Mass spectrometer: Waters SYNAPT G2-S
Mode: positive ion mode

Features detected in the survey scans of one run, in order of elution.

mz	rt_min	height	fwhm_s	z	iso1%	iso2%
828.651	22.68	6.5e2	33	-	-	-
549.484	22.68	6.5e2	137	-	-	-
367.154	22.68	6.2e2	37	-	-	-
429.295	22.68	4.9e2	49	-	-	-
584.473	22.68	4.4e2	66	-	-	-
752.245	22.76	1.2e3	49	-	-	-
818.660	22.76	1.1e3	107	-	-	-
547.358	22.76	8.3e2	165	-	-	-
182.174	22.76	8.1e2	116	-	-	-
811.596	22.76	7.4e2	25	-	-	-
103.956	22.76	5.5e2	95	-	-	-
233.163	22.76	5.0e2	34	-	-	-
829.662	22.82	2.0e3	46	-	-	-
762.204	22.82	1.4e3	29	-	-	-
775.610	22.82	8.8e2	87	-	-	-
751.555	22.82	5.6e2	24	-	-	-
697.646	22.82	5.2e2	37	-	-	-
817.646	22.90	1.0e3	46	-	-	-
437.204	22.90	9.0e2	104	-	-	-
837.594	22.90	7.1e2	78	-	-	-
445.298	22.90	6.9e2	29	-	-	-
411.180	22.90	5.1e2	49	-	-	-
443.216	22.90	5.0e2	25	-	-	-
415.037	22.96	1.0e3	75	-	-	-
564.359	22.96	7.4e2	87	-	-	-
819.665	22.96	7.2e2	90	-	-	-
459.277	22.96	7.2e2	78	-	-	-
678.473	22.96	6.5e2	25	-	-	-
101.009	22.96	5.7e2	87	-	-	-
483.225	22.96	5.3e2	29	-	-	-
402.409	22.96	5.1e2	29	-	-	-
649.418	22.96	5.0e2	73	-	-	-
342.016	23.04	8.0e2	99	-	-	-
732.544	23.04	7.3e2	66	1	75	-
849.440	23.04	7.1e2	58	-	-	-
427.387	23.04	5.5e2	58	-	-	-
585.278	23.04	5.4e2	37	-	-	-
287.124	23.04	4.6e2	41	-	-	-
509.359	23.10	9.0e2	148	-	-	-
635.411	23.10	8.1e2	100	-	-	-
